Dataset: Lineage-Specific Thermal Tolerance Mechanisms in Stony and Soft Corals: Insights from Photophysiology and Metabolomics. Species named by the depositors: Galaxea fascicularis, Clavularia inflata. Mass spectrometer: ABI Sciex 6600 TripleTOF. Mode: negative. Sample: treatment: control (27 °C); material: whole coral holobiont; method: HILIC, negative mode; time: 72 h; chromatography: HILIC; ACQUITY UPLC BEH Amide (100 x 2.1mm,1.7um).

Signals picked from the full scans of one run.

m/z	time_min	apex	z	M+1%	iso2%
133.991	5.08	2.6e3	-	-	-
157.098	5.08	1.8e3	-	-	-
613.359	5.09	1.8e4	1	33	5
194.906	5.09	6.5e3	-	-	-
116.930	5.10	6.1e3	-	-	-
304.034	5.11	6.9e3	1	11	-
473.260	5.11	4.6e3	-	-	-
487.251	5.11	3.1e3	-	-	-
259.014	5.12	2.9e3	-	-	-
460.240	5.12	1.8e3	-	-	-
158.082	5.13	2.2e3	-	-	-
679.304	5.15	7.8e3	1	36	-
245.150	5.16	6.1e3	1	10	-
200.093	5.16	2.4e3	-	-	-
500.271	5.16	2.4e3	-	-	-
319.186	5.16	2.3e3	-	-	-
372.212	5.17	2.7e3	-	-	-
259.166	5.17	2.1e3	-	-	-
154.947	5.17	2.1e3	-	-	-
330.141	5.17	1.9e3	-	-	-
446.224	5.18	2.3e3	1	20	-
313.112	5.19	6.3e3	1	15	-
458.224	5.19	5.1e3	1	48	-
315.130	5.19	4.7e3	-	-	-
416.214	5.19	2.3e3	-	-	-
691.359	5.19	2.2e3	-	-	-
316.088	5.20	7.8e3	1	9	-
515.179	5.20	4.7e3	-	-	-
514.263	5.20	4.5e3	-	-	-
167.020	5.20	3.6e3	-	-	-
289.069	5.20	3.4e3	-	-	-
443.246	5.20	3.1e3	1	15	-
331.162	5.20	1.8e3	-	-	-
503.247	5.20	1.8e3	-	-	-
476.235	5.21	1.6e4	1	19	-
177.040	5.21	2.6e3	-	-	-
558.287	5.21	2.0e3	-	-	-
517.262	5.21	1.8e3	1	38	-
295.118	5.22	2.7e4	1	17	4
353.011	5.22	1.6e4	1	12	-
415.127	5.22	4.3e3	-	-	-
251.129	5.22	4.2e3	-	-	-
172.958	5.23	2.7e3	-	-	-
491.137	5.24	1.3e4	1	18	-
406.999	5.24	6.5e3	-	-	-
428.142	5.24	5.4e3	-	-	-
402.198	5.24	4.2e3	-	-	-
548.241	5.24	3.9e3	1	23	18
231.099	5.25	5.1e3	-	-	-
256.093	5.25	3.6e3	-	-	-
344.182	5.25	3.2e3	-	-	-
462.090	5.27	1.1e4	1	13	-
429.235	5.27	3.1e3	-	-	-
430.232	5.27	2.9e3	-	-	-
358.197	5.27	2.8e3	-	-	-
506.230	5.28	1.9e3	-	-	-
415.121	5.31	1.2e4	1	20	-
344.008	5.31	5.7e3	1	17	-
374.204	5.31	5.6e3	-	-	-
307.077	5.31	1.8e3	-	-	-
150.056	5.32	9.7e3	1	7	-
489.173	5.32	9.4e3	-	-	-
597.213	5.32	6.0e3	-	-	-
226.072	5.32	5.9e3	1	13	-
348.057	5.32	5.0e3	-	-	-
611.228	5.32	4.6e3	1	22	-
200.092	5.32	3.9e3	-	-	-
145.014	5.32	3.6e3	-	-	-
182.082	5.32	2.5e3	-	-	-
329.060	5.32	2.0e3	-	-	-
167.059	5.32	1.9e3	-	-	-
742.409	5.33	5.4e3	1	41	-
205.082	5.34	3.6e3	-	-	-
306.022	5.34	3.3e3	-	-	-
339.903	5.35	3.2e3	-	-	-
396.127	5.35	3.0e3	-	-	-
372.189	5.35	2.9e3	-	-	-
246.062	5.36	1.1e4	-	-	-
286.093	5.36	5.2e3	-	-	-
211.030	5.36	2.4e3	-	-	-
183.125	5.39	3.3e3	-	-	-
358.198	5.40	6.8e3	1	11	-
220.887	5.40	3.9e3	-	-	-
160.949	5.44	1.4e4	-	-	-
154.915	5.44	5.8e3	-	-	-
299.002	5.44	3.7e3	1	23	31
141.067	5.44	3.3e3	-	-	-
334.838	5.45	2.8e4	1	5	-
296.885	5.45	2.0e4	1	5	-
350.869	5.45	1.7e4	1	5	36
432.814	5.45	1.6e4	1	8	-
394.866	5.45	1.6e4	1	9	-
114.980	5.45	1.4e4	-	-	-
310.934	5.45	1.1e4	1	8	30
448.845	5.45	9.7e3	1	8	50
408.910	5.45	9.7e3	1	10	29
116.959	5.45	8.8e3	-	-	-
196.926	5.45	8.5e3	-	-	-
530.790	5.45	8.4e3	1	13	-
390.804	5.45	8.3e3	-	-	-
472.749	5.45	7.9e3	1	7	-
490.856	5.45	7.8e3	1	14	-
572.713	5.45	7.5e3	-	-	-
588.832	5.45	5.5e3	1	15	102
570.724	5.45	5.4e3	-	-	-
546.822	5.45	5.3e3	-	-	-
488.780	5.45	4.9e3	-	-	-
628.768	5.45	4.7e3	1	15	-
670.688	5.45	4.5e3	-	-	-
256.938	5.45	4.3e3	-	-	-
506.887	5.45	4.2e3	-	-	-
730.712	5.45	3.7e3	-	-	-
592.801	5.45	3.3e3	-	-	-
352.944	5.45	3.3e3	-	-	-
710.628	5.45	3.2e3	-	-	-
610.661	5.45	3.1e3	-	-	-
586.757	5.45	3.1e3	-	-	-
528.716	5.45	2.9e3	-	-	-
490.780	5.45	2.9e3	-	-	-
548.817	5.45	2.8e3	-	-	-
557.340	5.45	2.8e3	-	-	-
644.800	5.45	2.6e3	-	-	-
314.979	5.45	2.3e3	-	-	-
690.776	5.45	2.2e3	-	-	-
768.668	5.45	2.2e3	-	-	-
614.644	5.45	2.1e3	-	-	-
708.639	5.45	2.1e3	-	-	-
808.600	5.45	2.1e3	-	-	-
508.881	5.45	2.1e3	-	-	-
272.969	5.45	2.0e3	-	-	-
370.946	5.45	2.0e3	-	-	-
626.692	5.45	1.9e3	-	-	-
828.688	5.45	1.8e3	-	-	-
810.586	5.45	1.8e3	-	-	-
294.903	5.46	2.8e4	1	6	-
336.820	5.46	2.7e4	1	5	24
252.892	5.46	2.1e4	1	4	38
392.879	5.46	2.0e4	1	9	-
434.798	5.46	1.9e4	1	7	-
158.970	5.46	1.5e4	1	4	-
532.776	5.46	1.1e4	1	8	-
292.828	5.46	1.1e4	-	-	-
534.757	5.46	1.0e4	1	11	-
396.842	5.46	9.2e3	-	-	-
632.734	5.46	7.9e3	1	9	-
198.905	5.46	7.6e3	-	-	-
536.737	5.46	7.4e3	1	12	32
630.756	5.46	7.2e3	1	10	-
634.714	5.46	6.8e3	1	14	-
398.822	5.46	6.0e3	-	-	-
636.695	5.46	4.9e3	-	-	-
212.957	5.46	4.9e3	-	-	-
438.773	5.46	4.7e3	-	-	-
254.967	5.46	4.5e3	-	-	-
612.652	5.46	4.4e3	-	-	-
672.673	5.46	4.4e3	-	-	-
512.685	5.46	4.2e3	-	-	-
494.822	5.46	4.1e3	-	-	-
430.739	5.46	3.8e3	-	-	-
392.802	5.46	3.6e3	-	-	-
732.693	5.46	3.5e3	-	-	-
674.652	5.46	3.4e3	-	-	-
354.916	5.46	3.1e3	-	-	-
668.702	5.46	3.0e3	-	-	-
736.652	5.46	2.8e3	-	-	-
712.613	5.46	2.7e3	-	-	-
514.685	5.46	2.7e3	-	-	-
772.629	5.46	2.2e3	-	-	-
192.957	5.46	2.2e3	-	-	-
588.752	5.46	2.0e3	-	-	-
418.812	5.46	1.9e3	-	-	-
436.777	5.47	1.4e4	-	-	-
298.863	5.47	1.3e4	1	4	20
374.773	5.47	1.2e4	1	5	43
474.736	5.47	9.3e3	1	8	30
492.843	5.47	7.6e3	-	-	-
574.694	5.47	5.7e3	-	-	-
728.729	5.47	3.1e3	-	-	-
734.671	5.47	3.1e3	-	-	-
977.482	5.47	2.7e3	1	56	-
496.800	5.47	2.4e3	-	-	-
576.686	5.47	2.1e3	-	-	-
354.968	5.47	2.0e3	-	-	-
638.686	5.47	2.0e3	-	-	-
594.779	5.47	1.9e3	-	-	-
836.608	5.47	1.9e3	-	-	-
770.648	5.48	2.4e3	-	-	-
245.043	5.49	5.1e3	-	-	-
254.868	5.49	2.9e3	-	-	-
320.834	5.49	2.3e3	-	-	-
318.863	5.49	1.8e3	-	-	-
214.928	5.53	1.8e3	-	-	-
237.061	5.54	1.4e4	1	8	-
293.114	5.54	2.9e3	1	13	-
647.203	5.55	1.7e4	1	23	-
685.158	5.55	7.2e3	1	17	-
625.139	5.55	2.1e3	-	-	-
650.178	5.56	1.0e4	1	21	-
485.307	5.59	5.9e3	1	24	-
396.126	5.59	2.8e3	1	13	-
